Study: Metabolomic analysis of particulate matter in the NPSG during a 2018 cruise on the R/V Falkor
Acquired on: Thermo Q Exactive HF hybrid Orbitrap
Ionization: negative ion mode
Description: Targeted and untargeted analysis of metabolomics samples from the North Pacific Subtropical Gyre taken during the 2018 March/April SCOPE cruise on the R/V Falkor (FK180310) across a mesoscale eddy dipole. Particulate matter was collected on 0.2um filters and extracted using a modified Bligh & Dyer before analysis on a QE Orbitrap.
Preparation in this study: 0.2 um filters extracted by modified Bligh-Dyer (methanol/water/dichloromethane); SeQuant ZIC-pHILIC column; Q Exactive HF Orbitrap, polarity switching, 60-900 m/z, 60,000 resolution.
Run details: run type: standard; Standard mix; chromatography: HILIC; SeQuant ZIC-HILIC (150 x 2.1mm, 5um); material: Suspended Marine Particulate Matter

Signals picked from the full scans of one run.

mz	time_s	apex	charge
154.061	1268	1.1e5	-
206.937	1269	5.8e5	-
141.965	1269	4.9e5	-
292.906	1269	3.8e5	2
239.923	1269	3.8e5	2
220.950	1269	2.6e5	-
230.104	1269	9.9e4	-
484.836	1270	4.4e5	-
431.856	1270	2.0e5	-
262.908	1271	6.0e5	-
325.892	1271	3.5e5	-
434.844	1271	3.0e5	-
60.956	1271	2.4e5	-
247.931	1272	7.6e5	-
398.870	1272	5.1e5	-
60.967	1272	4.9e5	-
345.888	1272	4.2e5	-
365.884	1272	4.1e5	-
504.835	1272	2.7e5	-
328.880	1272	7.7e5	-
239.930	1272	6.6e5	-
87.044	1272	2.0e5	-
505.834	1273	1.7e5	-
291.896	1274	5.9e5	-
354.892	1274	5.6e5	-
590.805	1274	4.9e5	1
564.824	1274	1.7e5	-
69.008	1275	3.9e5	-
61.027	1275	2.8e5	-
76.987	1275	2.4e5	-
842.724	1275	2.3e5	-
470.838	1275	2.1e5	-
313.903	1276	5.4e5	-
451.853	1276	3.7e5	-
728.262	1276	2.5e5	-
537.821	1276	2.2e5	-
610.800	1276	2.2e5	-
94.029	1276	1.9e5	-
500.816	1276	1.8e5	-
394.851	1277	4.8e5	-
251.919	1277	4.5e5	-
576.802	1277	2.4e5	-
417.857	1278	5.1e5	-
120.019	1278	3.2e5	-
207.953	1278	2.5e5	-
391.373	1278	1.3e5	-
450.842	1279	4.4e5	-
557.816	1279	2.6e5	-
71.982	1279	2.0e5	-
781.745	1279	2.0e5	-
273.926	1280	2.6e5	-
124.971	1280	4.2e5	-
292.912	1280	3.9e5	-
379.876	1281	2.8e5	-
185.975	1281	2.6e5	-
185.971	1281	2.6e5	-
251.421	1282	5.5e5	-
99.005	1282	4.7e5	-
482.871	1282	4.5e5	-
817.396	1282	3.4e5	-
463.849	1283	6.2e5	-
443.854	1283	5.9e5	-
568.834	1283	4.1e5	-
362.892	1283	3.2e5	-
845.725	1283	2.9e5	-
377.881	1283	2.4e5	-
213.073	1283	2.1e5	-
277.925	1284	7.2e5	-
838.058	1284	7.0e5	-
454.352	1284	6.4e5	-
313.918	1284	4.6e5	-
167.960	1284	4.3e5	-
523.821	1284	4.0e5	-
133.040	1284	3.9e5	-
202.073	1284	3.8e5	-
145.978	1284	3.5e5	-
270.917	1284	2.6e5	-
60.947	1284	2.5e5	-
655.786	1285	7.8e5	-
120.056	1285	7.3e5	-
746.754	1285	6.4e5	-
527.331	1285	5.6e5	-
246.942	1285	5.5e5	-
107.043	1285	5.4e5	-
711.432	1285	4.6e5	3
124.001	1285	4.4e5	-
860.048	1285	4.4e5	-
315.902	1285	3.8e5	-
609.790	1285	3.8e5	-
692.783	1285	3.5e5	-
408.884	1285	3.2e5	-
237.932	1285	3.2e5	-
349.884	1285	2.9e5	-
781.745	1285	2.3e5	-
377.383	1285	2.2e5	-
359.892	1285	1.6e5	-
243.919	1286	3.2e5	-
165.973	1287	6.9e5	-
397.860	1287	5.9e5	-
708.268	1287	5.8e5	-
205.966	1287	5.4e5	-
183.983	1287	5.2e5	-
315.402	1287	5.2e5	-
803.072	1287	3.1e5	-
789.740	1287	3.1e5	-
402.372	1287	3.1e5	-
198.078	1287	2.5e5	-
190.954	1287	2.0e5	-
643.796	1288	7.7e5	-
344.878	1288	6.7e5	-
171.960	1288	4.4e5	-
284.906	1288	4.1e5	-
527.832	1288	4.0e5	-
388.888	1288	3.6e5	-
60.016	1288	2.9e5	-
873.712	1288	2.7e5	-
767.750	1288	2.5e5	-
803.741	1288	2.4e5	-
146.979	1288	2.3e5	-
500.816	1288	2.3e5	-
61.004	1288	2.1e5	-
792.243	1288	7.1e5	2
311.892	1288	6.4e5	-
416.899	1288	6.0e5	-
569.315	1288	5.7e5	-
675.780	1288	5.5e5	3
648.119	1288	5.2e5	-
842.724	1288	3.5e5	-
732.429	1288	3.4e5	3
82.974	1288	3.0e5	-
182.988	1288	3.0e5	-
256.927	1288	2.7e5	-
795.407	1288	2.5e5	-
822.754	1288	2.1e5	-
82.040	1289	7.8e5	-
97.040	1289	7.8e5	-
864.719	1289	7.5e5	-
111.055	1289	7.1e5	-
602.302	1289	6.1e5	2
855.724	1289	5.6e5	-
897.706	1289	5.3e5	-
271.938	1289	5.2e5	-
622.796	1289	4.9e5	-
138.066	1289	4.9e5	-
311.931	1289	4.5e5	-
227.265	1289	4.3e5	-
177.947	1289	4.3e5	-
761.250	1289	4.3e5	2
814.233	1289	4.2e5	-
67.029	1289	4.1e5	-
343.897	1289	3.8e5	-
71.982	1289	3.7e5	-
127.050	1289	3.6e5	-
76.003	1289	3.4e5	-
164.977	1289	3.3e5	-
135.055	1289	3.1e5	-
216.089	1289	2.9e5	-
188.057	1289	2.8e5	-
716.789	1289	2.8e5	-
104.024	1289	2.8e5	-
173.082	1289	2.0e5	-
84.027	1289	1.8e5	-
760.084	1290	6.0e5	-
724.765	1290	5.4e5	-
689.441	1290	5.4e5	-
845.225	1290	4.6e5	-
161.975	1290	4.0e5	-
769.770	1290	3.8e5	-
503.824	1290	3.4e5	-
112.039	1290	2.4e5	-
121.028	1290	1.3e5	-
120.019	1292	7.7e5	-
75.008	1292	7.4e5	-
146.035	1292	6.9e5	-
149.046	1292	6.8e5	-
72.992	1292	6.5e5	-
161.046	1292	6.5e5	-
160.051	1292	6.3e5	-
116.024	1292	6.0e5	-
187.062	1292	5.7e5	-
139.050	1292	5.5e5	-
166.061	1292	5.3e5	-
173.046	1292	4.9e5	-
177.078	1292	4.8e5	-
94.029	1292	4.7e5	-
176.046	1292	4.6e5	-
191.057	1292	4.6e5	-
179.057	1292	4.5e5	-
110.024	1292	4.5e5	-
193.073	1292	4.2e5	-
132.019	1292	3.7e5	-
98.035	1292	3.7e5	-
147.030	1292	3.5e5	-
151.050	1292	3.2e5	-
137.046	1292	3.2e5	-
168.041	1292	2.9e5	-
129.030	1292	2.7e5	-
